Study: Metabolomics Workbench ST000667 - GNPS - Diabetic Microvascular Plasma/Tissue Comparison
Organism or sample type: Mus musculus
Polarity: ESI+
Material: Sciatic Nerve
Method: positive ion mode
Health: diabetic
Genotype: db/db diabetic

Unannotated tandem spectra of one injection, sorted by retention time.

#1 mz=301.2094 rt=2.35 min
301.2119   100
180.9787   21
284.2654   6
241.0389   4
240.9980   4
62.0624   3
198.9906   3
238.9977   3
59.0634   2
271.2848   2
132.9379   2
283.2860   2
63.0666   1
188.9948   1
283.1780   1
57.0699   1
188.0014   1
284.2968   1
159.0096   1

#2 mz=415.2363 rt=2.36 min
295.1954   100
313.2059   33
355.2166   25
217.0187   6
373.2210   4

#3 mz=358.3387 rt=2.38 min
341.0952   100
59.0633   52
358.3414   19
256.9634   10
274.9776   6
229.0458   5

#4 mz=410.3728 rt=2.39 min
410.3734   100
149.0232   60
59.0629   54
393.3803   34
279.1578   20
336.3258   20
393.2188   15
393.3140   13
115.0774   10
322.3079   9
282.1642   8
155.1214   8
374.2944   6
195.0461   6
113.0729   6
282.1776   6
261.1502   5
135.1132   5
71.0889   4
112.1137   4
58.0655   3
167.0313   3
57.0713   3

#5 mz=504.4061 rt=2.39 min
504.4043   100
461.2610   16
341.3123   6
469.3447   3
120.9756   2
487.3898   2
164.0046   2
361.2642   2
129.0755   1
341.2943   1
81.0708   1

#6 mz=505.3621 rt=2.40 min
505.3659   100
59.0631   18
311.2469   12
195.0354   8
342.3052   5
462.2636   4
444.9836   4
310.9888   3
470.3542   3
446.9685   2
85.0306   1
377.8112   1

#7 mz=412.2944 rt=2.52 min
376.3184   100
412.2952   68
217.0180   27
218.0193   27
59.0631   9

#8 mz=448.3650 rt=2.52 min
448.3658   100
59.0631   52
195.0362   25
196.0393   14
254.0965   11
253.0908   8
388.2403   8
413.3101   7
372.0549   3
390.0725   3
116.9673   3

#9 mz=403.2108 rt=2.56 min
403.2153   100
282.9823   13
361.2005   9
342.9702   8
347.3980   7
343.2091   7
298.9831   5
195.0313   4
180.8898   4
59.0707   1
129.0176   1

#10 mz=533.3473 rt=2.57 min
533.3443   100
339.1855   27
390.9725   23
195.0349   22
59.0633   20
491.2256   19
472.9675   17
441.9807   11
516.3643   9
474.9923   8
413.2576   8
185.0115   5
500.0347   4
116.9716   4
442.0006   4
473.2115   2
374.2433   2
234.1928   1

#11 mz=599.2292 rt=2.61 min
557.1813   100
599.2307   31
226.9844   14
479.2041   10
361.0613   9
479.1372   9
479.1664   7
434.9761   6
119.0838   5
495.1819   4

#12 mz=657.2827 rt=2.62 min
640.3135   100
584.2515   36
657.2823   29
639.3115   25
637.2989   20
583.2458   15
638.2968   11
581.2399   9
528.1986   7
526.1841   5
59.0632   4
527.1974   4

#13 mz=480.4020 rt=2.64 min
480.4034   100
339.2842   48
286.3108   23
462.2894   14
281.0486   13
127.0769   8
85.0300   7
223.0663   7
463.3824   7
437.2909   5
427.3550   5
196.0333   5
343.6637   4
439.3104   3
355.0657   3
308.3271   3
297.0889   3
149.0398   2

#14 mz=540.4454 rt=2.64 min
540.4427   100
523.4169   39
327.2017   21
184.0743   17
482.3501   10
480.2106   10
133.0850   10
185.0816   9
258.1087   9
508.3761   9
420.1819   6
376.3129   6
89.0611   4
59.0641   4
116.9637   3
258.1202   3
177.1053   3
489.0575   2

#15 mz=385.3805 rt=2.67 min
324.3249   100
368.3717   64
297.2976   60
311.3114   22
296.2950   16
367.3649   7
72.0822   6
314.3236   5
310.3120   4

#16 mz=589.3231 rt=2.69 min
589.3174   100
59.0643   38
395.0652   28
201.0408   23
395.0744   23
395.0928   14
526.9182   11
471.3022   11
404.8856   10
362.9543   9
195.0425   8
529.2549   8
422.9029   7
545.1998   6
529.3085   6
508.9388   5
529.2371   3
406.9314   2

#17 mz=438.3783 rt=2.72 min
239.1476   100
438.3745   64
421.3493   50
133.0855   36
177.1106   11
149.0223   8
89.0612   8
116.9650   5
257.9688   5

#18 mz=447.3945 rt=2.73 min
447.3932   100
195.0349   60
253.0911   38
374.3019   27
389.0619   21
371.0510   13
59.0663   12
116.9697   12
123.1167   6
406.1893   5
327.0098   4
298.9717   4
262.9603   3
134.9778   3

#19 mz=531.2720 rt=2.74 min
531.2786   100
119.0863   48
472.2888   45
471.2815   28
427.0027   21
390.9678   19
263.1331   17
337.1405   15
133.0631   11
411.1822   10
513.2145   8
489.1877   8
472.3459   8
471.1618   8
468.9954   8
356.2775   7
195.0462   7
473.3593   5
471.2123   5
470.2570   5
399.0305   5
295.1382   4
320.9650   4
471.1833   3
429.2907   3
390.3235   2
277.1201   2

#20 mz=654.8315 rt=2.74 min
637.3026   100
581.2396   49
525.1791   13
337.0224   5
393.0853   4

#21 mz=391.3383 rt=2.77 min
391.3329   100
149.0236   66
195.0359   26
196.0392   16
354.7848   10
116.9677   10
123.1142   8
251.0484   7
296.3010   6
197.0391   6
232.9756   6
167.0397   5
167.0299   5
123.1244   4
123.1345   3

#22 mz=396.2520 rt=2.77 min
396.2539   100
149.0234   21
340.1931   17
379.2198   11
325.1673   7
324.1585   5
379.2000   5
381.2229   5
261.1538   5
352.1944   5
101.0632   5
308.1451   4
351.1887   4
296.1280   3
307.1588   3
265.1063   3
249.0766   2
71.0916   2
57.0729   2
323.1802   1
249.0956   1
109.1053   1

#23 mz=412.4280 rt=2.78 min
59.0635   100
395.3907   64
324.3150   47
323.3153   18
338.3439   14
218.0212   12
217.0174   8
232.9813   7
340.3401   5
72.0829   5

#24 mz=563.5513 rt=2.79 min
392.2549   100
374.2408   36
546.4282   21
308.1953   21
282.2816   16
369.2968   8
207.1144   6

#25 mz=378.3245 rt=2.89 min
378.3246   100
123.1176   18
81.0721   5
257.9635   5
256.9623   4
274.9792   4
341.7769   3
55.0589   2
95.0875   2
182.0943   1
183.1003   1
275.9806   1

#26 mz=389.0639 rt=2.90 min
195.0362   100
116.9681   34
371.0554   18
389.0672   7

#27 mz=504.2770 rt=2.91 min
504.2784   100
443.2213   46
461.2365   29
461.2202   8
479.2535   2

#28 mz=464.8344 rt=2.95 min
406.3788   100
446.3062   73
294.3171   65
447.3330   46
446.3784   36
447.3771   27
59.0608   26
292.2952   22
336.3281   14

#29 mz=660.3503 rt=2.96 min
195.0355   100
660.3539   54
466.3286   43
116.9683   8
448.3208   8
602.4298   6
294.3122   5
564.2988   4

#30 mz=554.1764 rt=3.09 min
371.1001   100
355.0691   75
223.0621   24
281.0505   20
266.9994   19
554.1722   18
207.0326   8
297.0825   5
225.0441   5
445.1212   5
285.0104   4
299.0648   4
537.1468   4

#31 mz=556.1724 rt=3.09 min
373.0997   100
357.0675   67
371.1024   26
355.0679   25
372.1005   25
556.1741   24
223.0643   23
356.0683   16
283.0465   15
539.1390   14
281.0482   13
267.0017   13
268.9951   12
225.0641   12
282.0528   9
224.0645   9
287.0094   8
207.0322   7
521.1343   7
209.0306   7
268.0058   6
431.0774   5
431.0982   5
300.0681   4
521.1618   4
447.1096   4

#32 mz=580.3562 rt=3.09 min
195.0356   100
116.9686   17

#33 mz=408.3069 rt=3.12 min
250.1765   100
408.3090   88
221.1750   68
266.1718   39
406.2937   22
149.0240   21
391.3664   20
362.2998   18
81.0193   17
206.1492   12
94.0274   10
391.2850   9
195.1201   7
248.1632   6
294.1703   6
192.1386   6
178.1191   6
150.0901   6
164.1050   6
122.0590   5
249.1697   5
320.3012   5
220.1669   4
320.2820   4

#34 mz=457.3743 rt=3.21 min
59.0642   100
217.0147   78
256.9648   43
250.9984   43
398.3282   23
396.9906   23
397.2529   23
440.3009   22
316.9900   21
293.0005   20
85.0292   18
232.9743   18
113.1300   16
195.0355   16
399.2568   15
397.0574   15
368.3028   15
337.2019   14
232.9851   13
57.0723   9
440.2739   8
86.0343   7
85.0371   7
180.9735   5

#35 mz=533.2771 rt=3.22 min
533.2839   100
59.0642   17
433.1467   11
415.2696   9
515.2816   6
367.2743   5
195.0328   5

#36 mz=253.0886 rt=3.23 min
195.0357   100
116.9683   77
59.0630   41
253.0912   12
134.9790   6

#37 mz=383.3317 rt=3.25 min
323.2260   100
383.3310   47
341.2361   39

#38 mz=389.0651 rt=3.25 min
195.0350   100
116.9677   30
371.0535   24
389.0649   8
134.9771   5
329.2413   4

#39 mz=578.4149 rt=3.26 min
578.4127   100
184.0732   47
518.2576   12
384.3936   9
124.9988   4
232.9835   3

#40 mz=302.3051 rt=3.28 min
302.3024   100
59.0635   23
267.1920   21
163.0730   19
181.9873   18
285.1713   13
249.1893   9
201.0407   8
267.2652   6
57.0714   6
267.2345   5
108.0775   4
75.0404   3
